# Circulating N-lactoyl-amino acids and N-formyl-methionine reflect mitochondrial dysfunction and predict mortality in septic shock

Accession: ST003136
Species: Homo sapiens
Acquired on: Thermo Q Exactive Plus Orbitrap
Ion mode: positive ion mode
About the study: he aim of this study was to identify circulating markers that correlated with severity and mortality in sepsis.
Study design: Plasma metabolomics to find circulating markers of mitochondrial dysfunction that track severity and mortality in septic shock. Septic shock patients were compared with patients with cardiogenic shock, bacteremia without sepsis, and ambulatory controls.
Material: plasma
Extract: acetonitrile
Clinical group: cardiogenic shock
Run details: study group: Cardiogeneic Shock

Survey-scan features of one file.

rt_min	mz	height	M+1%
3.75	662.060	2.0e5	-
3.75	159.076	2.0e5	-
3.75	289.041	1.8e5	-
3.75	124.039	1.7e5	-
3.75	556.053	1.6e5	36
3.75	656.069	1.4e5	-
3.75	79.672	1.3e5	-
3.75	230.046	1.2e5	-
3.75	337.051	1.2e5	-
3.75	158.081	1.1e5	-
3.75	603.064	1.1e5	45
3.75	723.052	1.0e5	-
3.75	126.022	9.7e4	-
3.75	198.043	9.0e4	-
3.75	302.123	8.7e4	-
3.75	611.052	8.6e4	-
3.75	664.057	8.2e4	-
3.75	871.076	7.9e4	-
3.75	118.050	7.9e4	-
3.75	234.040	7.0e4	-
3.75	271.227	6.1e4	-
3.75	472.555	5.9e4	-
3.75	364.551	5.9e4	-
3.75	93.065	5.7e4	-
3.75	105.090	5.7e4	-
3.75	713.565	5.7e4	-
3.75	131.082	5.6e4	-
3.75	500.053	5.5e4	-
3.75	154.061	5.4e4	-
3.75	712.567	4.9e4	-
3.75	714.565	4.8e4	-
3.75	79.894	4.8e4	-
3.75	168.032	4.1e4	-
3.75	715.128	4.0e4	-
3.75	140.034	3.9e4	-
3.75	343.041	3.8e4	-
3.75	551.560	3.6e4	-
3.75	291.038	3.5e4	-
3.75	173.092	3.4e4	-
3.77	188.128	4.3e5	-
3.77	203.048	4.1e5	-
3.77	114.055	3.8e5	5
3.77	185.038	3.1e5	-
3.77	142.123	2.4e5	-
3.77	85.028	2.3e5	-
3.77	172.097	2.3e5	-
3.77	99.055	2.1e5	-
3.77	204.087	1.8e5	-
3.77	132.989	1.7e5	-
3.77	160.097	1.6e5	-
3.77	144.982	1.6e5	-
3.77	141.066	1.5e5	-
3.77	98.060	1.4e5	-
3.77	187.096	1.3e5	-
3.77	174.076	1.1e5	-
3.77	141.048	1.1e5	-
3.77	124.112	1.1e5	-
3.77	100.039	1.0e5	-
3.77	361.166	9.9e4	-
3.77	90.055	9.8e4	-
3.77	128.045	9.8e4	-
3.77	97.076	9.6e4	-
3.77	345.014	9.4e4	-
3.77	138.055	9.2e4	-
3.77	153.091	8.8e4	-
3.77	217.107	8.7e4	-
3.77	107.086	7.9e4	-
3.77	180.065	7.5e4	-
3.77	135.080	7.4e4	-
3.77	178.090	7.3e4	-
3.77	125.096	7.2e4	-
3.77	190.107	6.9e4	-
3.77	155.070	6.5e4	-
3.77	236.095	6.5e4	-
3.77	168.065	6.4e4	-
3.77	146.980	6.3e4	-
3.77	145.061	6.3e4	-
3.77	105.034	5.8e4	-
3.77	176.092	5.5e4	-
3.77	140.045	5.3e4	-
3.77	171.102	5.1e4	-
3.77	500.285	5.0e4	-
3.77	126.055	4.9e4	-
3.77	322.031	4.8e4	-
3.77	190.144	4.5e4	-
3.77	173.081	4.5e4	-
3.77	226.107	4.3e4	-
3.77	95.086	4.2e4	-
3.77	129.102	3.9e4	-
3.77	155.045	3.7e4	-
3.77	140.071	3.6e4	-
3.77	168.102	3.6e4	-
3.77	88.039	3.5e4	-
3.77	202.107	3.5e4	-
3.77	137.060	3.4e4	-
3.79	113.060	7.7e5	-
3.79	182.048	4.6e5	-
3.79	125.071	3.0e5	-
3.79	123.055	2.3e5	-
3.79	187.071	1.3e5	-
3.79	271.092	1.2e5	-
3.79	170.970	1.1e5	-
3.79	186.076	9.2e4	-
3.79	102.066	6.4e4	-
3.79	268.102	6.0e4	-
3.79	160.060	5.2e4	-
3.81	196.060	5.7e5	-
3.81	254.220	3.8e5	-
3.81	256.224	1.4e5	-
3.81	466.316	1.2e5	24
3.81	278.033	7.1e4	-
3.81	175.071	6.3e4	-
3.81	313.983	6.2e4	-
3.81	484.255	6.1e4	-
3.81	286.140	6.0e4	-
3.81	430.295	5.5e4	-
3.81	230.102	4.7e4	-
3.81	101.035	4.2e4	-
3.81	448.306	3.8e4	-
3.81	344.139	3.6e4	-
3.83	244.065	5.3e5	-
3.83	114.091	3.9e5	-
3.83	180.102	2.4e5	-
3.83	150.112	2.1e5	-
3.83	252.125	1.7e5	-
3.83	243.069	1.3e5	-
3.83	301.118	7.1e4	-
3.83	154.086	6.0e4	-
3.83	184.060	5.7e4	-
3.83	356.098	5.4e4	-
3.83	364.142	4.8e4	-
3.83	348.039	4.2e4	-
3.83	198.051	3.9e4	-
3.85	100.022	5.5e5	-
3.85	266.138	2.1e5	-
3.85	347.221	1.1e5	-
3.85	251.075	1.1e5	-
3.85	98.071	9.0e4	-
3.85	105.001	5.1e4	-
3.85	119.086	4.7e4	-
3.85	227.039	4.0e4	-
3.87	146.118	5.3e5	7
3.87	100.112	3.6e5	-
3.87	269.138	1.9e5	-
3.87	705.840	1.3e5	-
3.87	220.119	8.7e4	-
3.87	206.118	8.3e4	-
3.87	274.119	8.0e4	-
3.87	201.123	5.9e4	-
3.87	541.264	5.9e4	-
3.87	202.050	5.4e4	-
3.87	229.118	3.7e4	-
3.87	346.132	3.7e4	-
3.87	159.047	3.3e4	-
3.87	275.095	3.3e4	-
3.87	277.208	3.3e4	-
3.89	137.046	7.3e5	6
3.89	162.055	3.6e5	-
3.89	337.142	2.5e5	12
3.89	298.115	2.0e5	-
3.89	143.107	1.7e5	-
3.89	166.072	1.3e5	-
3.89	271.075	1.2e5	-
3.89	309.133	1.1e5	-
3.89	118.065	1.0e5	-
3.89	408.179	9.7e4	-
3.89	269.088	9.5e4	-
3.89	405.129	9.2e4	-
3.89	179.037	8.8e4	-
3.89	302.196	8.6e4	-
3.89	180.087	5.8e4	-
3.89	258.818	5.7e4	-
3.89	170.081	5.0e4	-
3.89	239.106	4.7e4	-
3.89	250.988	4.6e4	-
3.89	167.045	4.3e4	-
3.89	173.128	4.1e4	-
3.89	290.105	3.8e4	-
3.91	162.058	2.2e5	-
3.91	173.165	1.7e5	-
3.91	178.053	1.7e5	-
3.91	747.851	1.6e5	19
3.91	89.035	1.5e5	-
3.91	145.032	1.5e5	-
3.91	172.072	1.4e5	-
3.91	544.311	1.3e5	-
3.91	155.045	1.1e5	-
3.91	535.288	1.0e5	-
3.91	256.821	1.0e5	-
3.91	270.170	1.0e5	-
3.91	120.066	9.3e4	-
3.91	98.919	8.7e4	-
3.91	182.081	8.7e4	-
3.91	222.076	8.7e4	-
3.91	235.133	8.6e4	-
3.91	254.824	8.3e4	-
3.91	160.043	7.0e4	-
3.91	263.139	6.8e4	-
3.91	249.021	6.6e4	-
3.91	300.181	5.8e4	-
